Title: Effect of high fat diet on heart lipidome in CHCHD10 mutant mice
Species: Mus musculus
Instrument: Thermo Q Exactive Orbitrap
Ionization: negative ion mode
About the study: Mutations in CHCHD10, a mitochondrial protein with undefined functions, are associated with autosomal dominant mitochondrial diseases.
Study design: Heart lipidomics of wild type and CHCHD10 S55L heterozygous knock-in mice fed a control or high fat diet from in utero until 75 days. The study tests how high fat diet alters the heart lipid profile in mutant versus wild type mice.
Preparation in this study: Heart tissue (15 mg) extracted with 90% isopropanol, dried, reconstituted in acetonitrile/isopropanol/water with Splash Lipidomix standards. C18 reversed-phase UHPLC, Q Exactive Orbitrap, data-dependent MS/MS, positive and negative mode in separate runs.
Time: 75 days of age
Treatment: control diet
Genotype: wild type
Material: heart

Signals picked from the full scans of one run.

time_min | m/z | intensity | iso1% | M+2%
19.99 | 980.5246 | 9.4e4 | 72 | -
19.99 | 891.5476 | 9.3e4 | 53 | -
19.99 | 1585.1417 | 6.6e4 | - | -
19.99 | 1562.2079 | 5.6e4 | - | -
19.99 | 1590.1814 | 5.6e4 | 116 | -
19.99 | 942.5470 | 5.5e4 | - | -
19.99 | 1573.1375 | 5.4e4 | - | -
20.01 | 622.5425 | 5.0e5 | 43 | 10
20.01 | 912.5361 | 3.5e5 | 53 | -
20.01 | 1554.1273 | 2.4e5 | 96 | 59
20.01 | 929.5297 | 1.3e5 | - | -
20.01 | 1564.1683 | 1.0e5 | 102 | -
20.01 | 885.5507 | 7.4e4 | - | -
20.01 | 963.4951 | 6.8e4 | - | -
20.01 | 1528.1108 | 5.6e4 | 62 | -
20.01 | 851.5640 | 5.3e4 | - | -
20.01 | 797.5513 | 4.8e4 | - | -
20.01 | 690.5300 | 4.5e4 | - | -
20.03 | 639.5325 | 4.1e5 | 44 | 9
20.03 | 839.5593 | 3.4e5 | 46 | -
20.03 | 786.5275 | 2.5e5 | 41 | -
20.03 | 782.5705 | 1.8e5 | - | -
20.03 | 918.6608 | 1.6e5 | 62 | -
20.03 | 584.5265 | 1.4e5 | 37 | -
20.03 | 1570.1176 | 8.6e4 | 95 | 76
20.03 | 1576.1060 | 7.9e4 | 129 | 59
20.03 | 1135.7200 | 7.3e4 | 75 | -
20.03 | 963.6445 | 5.7e4 | - | -
20.03 | 1548.1350 | 5.4e4 | 97 | -
20.03 | 1467.9763 | 5.1e4 | - | -
20.05 | 715.5767 | 1.3e5 | - | -
20.05 | 1544.1055 | 1.2e5 | 89 | 66
20.05 | 934.6575 | 1.1e5 | 71 | -
20.05 | 612.5137 | 9.1e4 | - | -
20.05 | 1496.1070 | 8.3e4 | 93 | 78
20.05 | 888.5690 | 6.3e4 | - | -
20.05 | 1552.1191 | 5.9e4 | - | -
20.05 | 1584.1390 | 5.2e4 | - | -
20.07 | 1522.1219 | 3.0e5 | 85 | 42
20.07 | 824.6196 | 1.1e5 | - | -
20.07 | 601.5167 | 8.9e4 | - | -
20.07 | 1538.1155 | 7.6e4 | 88 | -
20.07 | 1532.1625 | 7.3e4 | 73 | -
20.09 | 1490.1175 | 1.9e5 | 89 | 42
20.09 | 828.5183 | 1.4e5 | - | -
20.09 | 783.5759 | 9.6e4 | - | -
20.09 | 874.5115 | 8.3e4 | - | -
20.09 | 931.6415 | 6.1e4 | - | -
20.09 | 1562.1152 | 4.7e4 | - | -
20.09 | 964.4947 | 4.6e4 | - | -
20.09 | 1516.1323 | 4.5e4 | - | -
20.11 | 829.5344 | 5.4e5 | 42 | 14
20.11 | 880.5300 | 3.3e5 | 46 | 15
20.11 | 868.6456 | 2.3e5 | 66 | -
20.11 | 1512.1013 | 1.2e5 | 76 | 48
20.11 | 879.5483 | 1.2e5 | - | -
20.11 | 1178.7815 | 9.4e4 | 77 | -
20.11 | 896.5044 | 7.6e4 | - | -
20.11 | 942.5033 | 6.0e4 | 61 | -
20.11 | 832.6551 | 5.9e4 | - | -
20.11 | 931.4915 | 5.2e4 | - | -
20.13 | 1161.7369 | 4.7e5 | 63 | 25
20.13 | 862.5609 | 3.5e5 | - | -
20.13 | 820.5484 | 2.1e5 | 38 | -
20.13 | 802.5178 | 1.4e5 | 68 | 49
20.13 | 807.5497 | 1.4e5 | 76 | -
20.13 | 897.5212 | 1.1e5 | 46 | -
20.13 | 791.5796 | 9.2e4 | - | -
20.13 | 930.5495 | 6.4e4 | - | -
20.13 | 688.5302 | 5.5e4 | - | -
20.13 | 965.5078 | 5.3e4 | - | -
20.13 | 1008.7239 | 4.7e4 | - | -
20.13 | 888.5342 | 4.7e4 | - | -
20.15 | 760.5662 | 2.4e5 | 47 | 20
20.15 | 892.6447 | 2.2e5 | 66 | -
20.15 | 714.5461 | 1.9e5 | 52 | 19
20.15 | 976.6964 | 1.5e5 | 72 | 20
20.15 | 832.5457 | 7.8e4 | - | -
20.15 | 948.5197 | 7.8e4 | 63 | -
20.15 | 943.6733 | 7.1e4 | 50 | -
20.15 | 976.6251 | 4.6e4 | 87 | -
20.17 | 864.5692 | 7.6e4 | - | -
20.17 | 658.5473 | 4.8e4 | - | -
20.17 | 1184.7218 | 4.5e4 | - | -
20.19 | 855.5499 | 1.0e5 | - | -
20.21 | 820.6137 | 2.9e5 | 50 | -
20.21 | 914.6119 | 2.7e5 | 50 | 18
20.21 | 1586.9536 | 1.5e5 | 83 | 47
20.21 | 873.6402 | 1.3e5 | - | -
20.21 | 890.6418 | 1.3e5 | 54 | -
20.21 | 901.6342 | 1.2e5 | - | -
20.21 | 691.5328 | 4.4e4 | - | -
20.23 | 698.5505 | 4.9e5 | 51 | 13
20.23 | 838.5607 | 2.4e5 | - | -
20.23 | 863.6141 | 1.8e5 | 63 | -
20.23 | 952.6284 | 1.6e5 | - | -
20.23 | 1152.7647 | 1.3e5 | 62 | -
20.23 | 836.5926 | 8.3e4 | - | -
20.23 | 837.5980 | 7.2e4 | 66 | -
20.23 | 675.5381 | 6.7e4 | - | -
20.23 | 982.6014 | 5.4e4 | - | -
20.23 | 822.6329 | 4.6e4 | - | -
20.23 | 895.6273 | 4.5e4 | - | -
20.25 | 790.6017 | 3.8e5 | 62 | -
20.25 | 849.6709 | 3.7e5 | 50 | 13
20.25 | 910.6545 | 3.4e5 | - | -
20.25 | 857.6765 | 2.7e5 | 51 | 17
20.25 | 816.6145 | 2.6e5 | - | -
20.25 | 838.6335 | 1.3e5 | 59 | -
20.25 | 1369.8589 | 1.1e5 | 87 | 55
20.25 | 793.5984 | 6.8e4 | - | -
20.27 | 1272.7225 | 4.7e4 | 61 | -
20.27 | 867.6328 | 4.7e4 | - | -
20.28 | 953.6223 | 2.7e5 | 52 | 14
20.28 | 757.6187 | 2.3e5 | 52 | 20
20.28 | 902.6273 | 1.9e5 | 55 | -
20.28 | 1277.7217 | 1.3e5 | 63 | 33
20.28 | 736.5674 | 1.1e5 | 47 | -
20.28 | 979.6954 | 9.1e4 | 111 | -
20.28 | 970.6097 | 8.5e4 | 46 | -
20.28 | 593.3725 | 8.5e4 | - | -
20.28 | 913.5699 | 7.1e4 | - | -
20.28 | 601.8960 | 6.9e4 | - | -
20.28 | 1021.6104 | 6.7e4 | 64 | -
20.28 | 624.5326 | 5.8e4 | - | -
20.28 | 958.7234 | 5.5e4 | - | -
20.28 | 1294.7076 | 5.5e4 | 57 | -
20.28 | 1183.7188 | 5.0e4 | - | -
20.28 | 962.5672 | 5.0e4 | 78 | -
20.28 | 1240.6617 | 4.5e4 | - | -
20.30 | 231.9317 | 3.5e5 | - | -
20.30 | 807.6200 | 3.3e5 | 55 | 41
20.30 | 868.6090 | 2.2e5 | 69 | 23
20.30 | 896.5801 | 1.8e5 | 57 | 28
20.30 | 755.5806 | 1.5e5 | - | -
20.30 | 265.1481 | 1.4e5 | - | -
20.30 | 633.8856 | 1.3e5 | - | -
20.30 | 473.2830 | 9.9e4 | - | -
20.30 | 933.0390 | 7.7e4 | - | -
20.30 | 947.6054 | 7.5e4 | - | -
20.30 | 1225.7067 | 6.9e4 | 65 | -
20.30 | 964.5698 | 6.0e4 | - | -
20.30 | 869.6798 | 5.0e4 | - | -
20.30 | 248.9218 | 5.0e4 | - | -
20.30 | 570.9028 | 4.4e4 | - | -
20.32 | 634.8819 | 2.7e5 | 52 | 30
20.32 | 632.8865 | 1.1e5 | - | -
20.32 | 603.8933 | 7.3e4 | - | -
20.32 | 852.6557 | 5.2e4 | 63 | -
20.32 | 618.8865 | 4.8e4 | - | -
20.32 | 748.5647 | 4.8e4 | - | -
20.34 | 808.5874 | 3.1e5 | - | -
20.34 | 1575.2264 | 1.9e5 | 100 | 74
20.34 | 872.6417 | 1.6e5 | - | -
20.34 | 894.6616 | 1.2e5 | 46 | -
20.34 | 1551.2244 | 1.1e5 | 83 | 58
20.34 | 826.6426 | 5.9e4 | - | -
20.34 | 1065.9956 | 5.1e4 | - | -
20.34 | 1591.1888 | 4.8e4 | - | -
20.36 | 960.6698 | 1.2e5 | 50 | -
20.36 | 900.5525 | 1.1e5 | 53 | -
20.36 | 650.9509 | 8.2e4 | - | -
20.36 | 235.9262 | 6.3e4 | - | -
20.36 | 966.5121 | 5.1e4 | - | -
20.36 | 950.5083 | 4.4e4 | 86 | -
20.38 | 865.5727 | 3.1e5 | - | -
20.38 | 1582.1575 | 2.6e5 | 101 | 54
20.38 | 841.5724 | 2.1e5 | - | -
20.38 | 1479.9561 | 1.2e5 | 96 | -
20.38 | 989.5093 | 8.2e4 | 65 | -
20.38 | 200.6469 | 7.6e4 | - | -
20.38 | 989.6600 | 6.4e4 | 92 | -
20.38 | 954.5260 | 6.2e4 | - | -
20.38 | 1574.1502 | 5.0e4 | - | -
20.40 | 863.5546 | 3.8e5 | 51 | -
20.40 | 911.6522 | 3.4e5 | 56 | 13
20.40 | 740.5614 | 2.4e5 | 50 | -
20.40 | 862.5371 | 1.7e5 | - | -
20.40 | 886.5403 | 1.7e5 | - | -
20.40 | 932.5355 | 1.7e5 | 62 | -
20.40 | 955.5421 | 1.4e5 | 60 | -
20.40 | 809.5945 | 1.2e5 | 36 | -
20.40 | 1558.1563 | 1.0e5 | 82 | 52
20.40 | 908.5332 | 7.9e4 | 60 | -
20.40 | 928.5281 | 7.8e4 | - | -
20.40 | 1578.2348 | 6.1e4 | - | -
20.40 | 1023.5272 | 6.0e4 | - | -
20.40 | 904.5260 | 5.4e4 | - | -
20.40 | 947.5059 | 5.0e4 | - | -
20.42 | 938.5517 | 4.3e5 | 51 | -
20.42 | 1235.7483 | 1.4e5 | - | -
20.42 | 860.6005 | 1.1e5 | 55 | -
20.42 | 979.6377 | 8.0e4 | 59 | -
20.42 | 783.6358 | 6.9e4 | - | -
20.42 | 930.5253 | 5.6e4 | - | -
20.42 | 1580.1381 | 5.0e4 | 86 | -
20.42 | 972.5313 | 4.8e4 | - | -
20.44 | 914.5518 | 2.6e5 | 54 | -
20.44 | 819.6329 | 2.2e5 | - | -
20.44 | 1006.5390 | 9.6e4 | 79 | -
